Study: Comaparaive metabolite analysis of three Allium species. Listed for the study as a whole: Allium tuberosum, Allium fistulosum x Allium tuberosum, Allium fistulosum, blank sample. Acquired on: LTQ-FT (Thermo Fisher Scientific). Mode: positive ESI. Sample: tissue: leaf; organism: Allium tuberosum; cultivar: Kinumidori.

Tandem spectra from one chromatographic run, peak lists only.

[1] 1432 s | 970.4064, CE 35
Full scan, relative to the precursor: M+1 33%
m/z 432.1853/9.44|492.2911/28.10|493.2133/13.13|613.2705/19.20|614.1765/9.48|622.1704/4.94|645.1198/87.50|646.0615/26.90|753.3534/5.74|757.3302/30.54|758.4178/16.67|775.2280/32.84|776.0430/19.43|789.2299/68.95|790.3120/20.96|807.0855/100.00|808.1850/21.36|814.1466/8.12|846.2029/6.85|847.5919/5.52|894.5056/8.98|919.2691/43.55|920.3620/32.10|933.5452/7.45|937.1745/57.42|938.2858/47.95|951.2774/61.43|952.2950/42.90.

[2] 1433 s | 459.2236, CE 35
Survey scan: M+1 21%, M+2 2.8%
m/z 136.9537/13.57|145.1762/7.31|153.0476/6.99|173.1777/9.50|175.1946/100.00|196.8691/12.00|211.2270/10.42|222.9668/7.96|231.1422/10.56|288.1115/16.38|289.1495/15.31|306.3029/14.40|308.2992/8.48|319.1331/7.73|366.8869/7.58|399.1989/37.26|415.1993/94.04|417.0366/22.30|426.0843/7.91|427.1882/10.52|431.1986/15.41|433.3819/8.48|435.4880/12.16|440.3327/37.67|441.2755/72.46|442.9374/20.84|443.9822/23.74|450.7559/23.75.

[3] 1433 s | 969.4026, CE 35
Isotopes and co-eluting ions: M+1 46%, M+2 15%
m/z 369.1065/5.66|492.2213/34.86|612.7073/6.00|613.3465/12.56|644.5402/4.68|645.2032/90.33|652.4629/6.09|665.9570/6.48|684.2403/6.36|731.4421/5.45|753.3989/7.23|757.2036/35.33|770.2895/6.05|775.2370/37.87|789.0852/63.09|796.2321/11.11|806.4839/13.77|807.2682/55.03|814.4306/13.32|828.0704/6.78|846.1645/16.77|883.2087/7.14|901.3024/4.82|919.3743/98.78|933.5195/12.85|937.0983/100.00|941.9053/5.29|951.3288/61.38.

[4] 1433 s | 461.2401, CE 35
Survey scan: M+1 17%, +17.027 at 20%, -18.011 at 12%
m/z 195.2427/2.22|212.8969/6.82|389.2262/2.83|401.1736/6.91|407.2557/3.92|417.2302/10.76|420.2599/2.75|424.7748/4.57|425.4411/5.67|428.0270/9.75|429.9467/14.21|433.2758/2.47|442.8976/100.00|444.9906/16.41|446.1088/4.12.

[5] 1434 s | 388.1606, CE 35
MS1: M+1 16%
m/z 126.9730/11.38|145.1299/3.97|189.0579/7.56|201.0806/2.41|213.1178/26.51|230.9960/68.55|248.1721/10.21|249.0961/24.32|266.1377/5.14|317.0535/10.55|335.0798/100.00|351.9595/8.18|352.9126/16.04|355.0816/4.96|356.9982/4.65|369.7567/7.01|372.9555/8.03.

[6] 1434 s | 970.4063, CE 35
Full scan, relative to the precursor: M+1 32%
m/z 492.1894/30.03|493.2269/23.14|613.2986/12.34|614.2228/13.49|627.6193/12.30|645.1863/28.27|646.1846/54.39|740.2195/12.08|757.3293/19.67|758.3247/34.81|771.3546/18.81|775.1689/25.61|776.1693/39.67|789.2452/47.17|790.2095/41.60|807.0967/42.36|808.0821/47.39|815.2180/8.91|829.2463/14.95|883.4835/8.44|919.3796/41.80|920.4084/61.67|923.5732/18.15|934.3104/8.69|937.0804/38.31|938.2603/100.00|951.3430/51.22|952.2886/82.03.

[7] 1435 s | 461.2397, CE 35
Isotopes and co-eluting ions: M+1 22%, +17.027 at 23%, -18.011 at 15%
m/z 189.1236/2.55|213.1772/11.35|295.1090/5.60|311.1742/3.91|325.7544/2.67|375.0707/5.40|389.3307/3.81|393.1894/2.12|399.3146/2.27|401.2365/3.33|403.1161/3.93|415.2568/2.85|417.2817/2.89|425.0824/3.18|428.0169/8.45|429.0337/3.01|430.0633/13.70|434.3448/3.29|442.4352/12.15|443.0607/100.00|445.0292/16.80|446.2578/3.45|451.8650/9.60.

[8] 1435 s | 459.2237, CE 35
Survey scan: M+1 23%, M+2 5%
m/z 211.2696/21.04|249.1982/22.22|252.9200/21.61|267.2677/20.69|286.9171/9.59|288.1595/100.00|289.0206/15.41|330.2414/9.74|338.7252/7.92|342.2922/19.13|355.0029/17.72|372.2422/25.29|373.1131/8.97|381.1525/11.54|382.9242/8.39|385.3109/35.13|399.1300/9.00|415.2198/55.08|418.1983/12.66|423.1891/18.40|427.0934/17.40|431.3209/13.38|432.3232/12.01|433.8665/7.89|441.0911/86.96|442.0156/65.77|442.9868/49.41|444.2561/10.51.

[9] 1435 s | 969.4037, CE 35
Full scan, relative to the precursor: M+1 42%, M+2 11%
m/z 338.0705/8.09|460.0634/18.71|492.2599/15.80|574.1716/4.83|608.0240/4.90|613.2982/16.22|634.2001/9.39|636.2106/6.47|645.1370/57.23|739.3437/4.94|757.3263/38.79|775.1473/45.14|789.2191/51.71|796.2746/10.78|806.9654/58.54|814.0646/10.25|820.1349/5.47|846.2335/11.14|893.2829/7.98|917.2780/7.72|919.2150/56.10|919.8209/9.84|923.4494/7.53|932.8445/9.45|937.1931/100.00|950.7109/12.94|951.3247/42.16|956.8735/6.37.

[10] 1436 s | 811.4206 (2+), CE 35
m/z 308.2850/2.82|666.0032/14.49|667.0573/2.68|671.4050/2.75|680.0620/54.30|681.0008/9.52|722.5931/11.86|723.4422/2.55|727.7038/2.66|728.3348/2.40|736.5872/100.00|737.4568/16.83|788.1301/18.96|788.9630/3.86|793.2188/7.70|794.1918/4.60|801.6235/5.78|987.6691/2.83|994.4235/3.43|995.5234/2.35|1042.5835/2.36|1065.4810/6.99|1066.5886/4.78|1164.5597/18.18|1165.5339/11.06|1166.6438/2.78|1221.5417/7.20|1222.5631/3.77.

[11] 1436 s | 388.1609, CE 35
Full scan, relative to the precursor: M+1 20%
m/z 127.0999/12.73|145.0058/3.37|188.9395/8.75|213.1495/27.78|231.0073/73.19|249.0623/17.99|266.1920/5.04|317.0426/15.89|335.0027/100.00|339.9147/2.39|341.0603/4.43|351.9978/23.06|353.0914/17.53|355.0575/16.41|356.2798/2.29|357.0085/9.56|369.8022/21.51|371.7549/4.29|373.0078/27.71.

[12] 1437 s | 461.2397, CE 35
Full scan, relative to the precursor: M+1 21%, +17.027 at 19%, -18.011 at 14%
m/z 194.9832/2.15|213.1583/12.11|299.1194/3.16|375.1797/3.40|401.2333/6.03|413.9803/2.09|417.1865/8.92|427.9771/7.20|430.0254/10.42|442.9821/100.00|443.7599/2.05|444.8739/11.57.

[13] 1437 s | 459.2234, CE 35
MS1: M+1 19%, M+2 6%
m/z 175.1912/100.00|191.1078/4.88|193.1094/31.32|205.9783/7.10|211.2217/16.32|218.9480/7.24|270.2416/15.83|279.3256/8.76|285.3008/5.16|288.1876/11.90|289.0773/10.18|295.1906/8.45|296.7761/17.77|342.9990/8.46|354.9878/5.81|369.0583/11.87|374.2876/12.84|384.2137/6.93|399.2158/14.15|413.2035/38.28|415.1423/22.80|422.4661/5.64|423.2409/13.20|427.0273/27.86|440.6879/58.25|441.4307/52.25|444.2425/15.87|445.2331/5.68.

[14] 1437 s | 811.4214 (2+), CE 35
m/z 308.2410/2.64|456.3312/2.29|666.0574/12.73|666.9460/4.41|680.1863/53.56|681.1286/7.64|722.6003/13.13|727.7085/3.08|728.5583/3.14|736.6247/100.00|737.5070/19.73|787.8570/11.20|788.5887/11.82|793.1895/5.44|794.0387/7.90|801.3630/2.59|802.1157/5.94|994.5305/3.60|995.4880/2.77|1042.8840/2.27|1065.4949/6.82|1066.6152/5.00|1164.5536/15.89|1165.5944/10.28|1166.5752/3.12|1221.6415/6.40|1222.6510/4.10.

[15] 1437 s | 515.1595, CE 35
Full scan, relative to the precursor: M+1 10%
m/z 265.1161/3.52|267.0943/27.83|327.1094/3.79|411.2014/7.17|429.1393/100.00|470.5053/7.35|471.1255/70.02|497.2436/3.71.

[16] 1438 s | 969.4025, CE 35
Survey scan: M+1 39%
m/z 381.3798/7.55|404.1689/10.31|467.2872/8.09|492.2150/17.15|577.0989/6.65|613.0475/12.04|645.1620/17.52|669.5123/7.39|684.4047/7.17|731.2580/7.56|757.3232/36.38|771.5989/7.85|775.3564/51.66|789.3693/100.00|807.1290/76.27|814.2464/22.53|846.2531/11.74|854.3817/6.64|861.2610/6.96|872.1166/6.59|918.2981/6.38|919.2022/94.48|925.4284/7.01|933.4410/10.16|937.2490/88.33|947.3774/21.95|951.2795/85.30|953.8318/12.00.

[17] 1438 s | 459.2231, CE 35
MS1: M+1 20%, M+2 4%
m/z 175.1801/64.50|209.1374/38.82|211.0828/10.17|283.1986/23.40|288.2937/43.63|296.0956/11.64|297.3108/17.33|311.0102/17.60|326.0574/10.27|335.3103/24.94|343.2203/18.77|373.0399/32.40|379.1773/15.00|398.7813/10.61|399.4209/11.93|401.3447/10.56|409.1971/11.77|415.0716/28.93|417.1224/29.49|423.4376/11.09|429.1508/23.30|431.3602/23.88|432.0357/18.88|441.0958/100.00|442.1814/56.84|442.9187/22.99|444.1275/51.81|445.2588/15.45.

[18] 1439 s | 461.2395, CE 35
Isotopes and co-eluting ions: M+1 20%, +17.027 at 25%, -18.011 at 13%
m/z 177.1952/4.58|213.2453/7.37|295.2238/2.50|299.0354/2.50|299.9778/2.68|375.0255/5.00|399.2318/2.43|414.1944/3.34|417.2314/10.68|425.3815/3.52|427.9731/8.42|429.4299/9.48|430.1779/17.00|434.1501/2.25|442.9357/100.00|443.8094/3.14|445.0572/17.36|446.2721/5.41.

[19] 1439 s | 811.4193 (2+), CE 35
m/z 308.2021/2.49|456.2340/2.03|665.8116/7.01|666.5561/8.59|680.0972/47.56|681.0124/9.01|722.3730/6.49|723.1440/8.03|727.7189/3.38|728.4260/2.20|736.6044/100.00|737.4814/21.36|788.1253/18.55|788.9577/2.96|793.0867/7.34|793.9824/3.98|801.6711/7.18|987.4182/5.24|994.4205/4.45|995.5513/2.22|1065.4990/6.40|1066.6084/4.52|1164.5692/14.58|1165.5455/9.80|1166.5519/3.43|1221.6497/6.68|1222.6219/4.50.

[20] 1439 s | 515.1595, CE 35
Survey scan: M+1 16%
m/z 265.2049/4.57|267.1020/38.06|309.2068/2.52|323.0693/3.03|327.1223/4.13|353.0992/2.43|411.1627/8.12|429.0942/100.00|471.0795/96.97|497.1111/7.16.

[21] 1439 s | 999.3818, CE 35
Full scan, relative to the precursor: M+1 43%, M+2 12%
m/z 356.2001/2.28|457.1297/2.16|517.2303/2.37|570.2571/4.10|715.1458/3.18|743.2386/8.56|744.1917/3.56|795.1542/3.66|805.1364/6.60|812.2098/100.00|813.2416/43.04|819.0387/6.63|837.2589/7.21|899.2311/7.31|900.3491/3.49|962.8328/2.24|967.1250/3.70|980.3723/11.32|981.2947/6.45.

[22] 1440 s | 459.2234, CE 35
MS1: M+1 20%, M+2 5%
m/z 175.2070/76.61|211.0352/20.59|212.9679/16.59|249.0635/16.33|270.2204/13.11|288.1924/81.64|297.1914/15.56|298.9451/9.89|306.1440/17.75|326.0983/19.45|354.9606/24.87|373.0948/22.08|393.7938/14.76|397.1970/31.18|398.9526/39.58|411.3486/15.09|414.9348/61.57|416.9299/23.27|423.2531/15.34|426.9547/24.54|431.1817/16.59|433.1023/21.04|440.2514/38.87|441.1490/100.00|442.3344/39.65|443.0875/31.64|444.1230/13.96|449.8527/27.83.

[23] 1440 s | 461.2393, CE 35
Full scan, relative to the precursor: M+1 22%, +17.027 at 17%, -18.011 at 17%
m/z 177.1371/5.22|195.1638/3.24|213.0233/12.31|281.2592/2.02|299.2036/2.18|358.1038/2.20|375.1965/3.21|405.2923/2.32|414.0963/5.62|415.2520/2.15|416.9544/9.45|425.0697/2.66|427.9862/6.37|429.9996/15.92|442.9008/100.00|444.9557/11.52|445.9887/2.61.

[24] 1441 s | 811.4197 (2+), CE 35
m/z 308.2300/3.60|666.0038/11.55|666.7532/2.81|679.8933/28.03|680.6069/30.96|722.7098/14.78|723.6956/3.15|727.6592/6.70|728.6566/2.11|736.6076/100.00|737.5214/18.87|788.1364/16.39|789.1298/5.22|793.2037/6.65|793.9776/3.01|801.8620/7.67|994.4207/2.85|1042.4880/2.13|1065.4585/7.39|1066.5558/5.29|1164.5879/16.28|1165.5707/11.61|1166.6179/3.09|1221.4961/5.83|1222.6584/2.96|1223.6295/2.21.

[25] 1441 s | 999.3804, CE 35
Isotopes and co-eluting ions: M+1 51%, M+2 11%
m/z 570.0295/4.58|684.2835/2.30|703.2374/2.02|715.1768/2.54|743.1549/8.89|744.2056/4.14|784.2783/2.11|787.1516/3.74|795.1764/2.90|805.2086/5.11|812.2448/100.00|813.2449/39.33|819.1697/4.06|837.1072/8.01|899.2758/7.65|900.4305/3.92|967.1814/3.25|980.3394/11.08|981.3960/7.43.

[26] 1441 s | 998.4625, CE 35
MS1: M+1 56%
m/z 517.2737/2.60|570.3218/3.14|715.3433/2.29|743.1913/10.22|795.3026/2.51|812.1847/100.00|899.2366/7.82|980.2692/10.55.

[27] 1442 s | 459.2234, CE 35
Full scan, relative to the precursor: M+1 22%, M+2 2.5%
m/z 175.0922/13.44|187.2353/9.66|214.0225/9.91|288.2759/58.20|289.2600/18.49|297.0628/10.97|316.9979/8.00|343.2528/10.23|346.2571/6.79|354.7954/8.90|367.1767/10.19|373.0724/17.92|376.3622/13.81|381.1104/8.92|384.9972/30.10|390.3726/9.31|395.2492/14.36|398.9349/8.13|415.0141/40.77|417.6570/12.25|427.1750/34.69|430.8950/24.15|432.3770/12.01|440.3584/47.19|441.3673/57.37|443.0799/100.00|443.9842/28.66|446.1372/7.92.

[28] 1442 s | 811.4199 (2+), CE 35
m/z 308.1978/2.63|456.2244/2.11|665.8781/7.79|666.5953/7.34|680.1182/52.34|681.1285/8.11|722.4547/6.40|723.1214/9.43|727.4886/3.66|728.5790/2.94|736.6028/100.00|737.5082/16.17|788.1263/20.00|789.1330/3.12|793.4833/7.26|794.4329/2.30|801.7247/6.15|987.8399/4.20|994.3928/4.79|995.4404/2.15|1042.4485/2.72|1065.5659/7.68|1066.5413/3.92|1164.5521/17.03|1165.5804/8.77|1166.5105/3.27|1221.5542/7.31|1222.5569/4.98.

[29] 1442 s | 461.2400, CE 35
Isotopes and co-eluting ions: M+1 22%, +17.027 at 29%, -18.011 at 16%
m/z 177.1028/2.24|195.2245/3.27|213.2157/5.18|251.0624/3.25|295.1622/2.57|375.2357/3.97|414.0879/3.36|415.4717/2.15|417.2529/7.98|425.1634/2.26|427.9943/5.27|429.0903/2.70|429.9754/14.29|442.9006/100.00|443.9111/4.89|444.9315/17.94.

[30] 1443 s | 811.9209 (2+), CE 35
m/z 308.2381/2.02|666.1868/11.38|666.9905/3.83|680.2783/48.78|681.0362/20.91|723.0861/14.49|727.8348/2.48|728.4868/4.15|736.8700/100.00|737.5637/35.25|788.3986/15.06|789.0598/7.11|793.6315/11.82|794.5860/3.68|802.1655/9.94|988.1152/2.78|994.5139/2.34|995.4207/3.18|1043.2701/2.28|1065.5491/4.04|1066.5356/7.69|1067.5386/2.02|1164.5992/8.09|1165.5404/18.51|1166.6147/6.45|1221.5808/2.96|1222.5817/7.87|1223.5847/2.22.
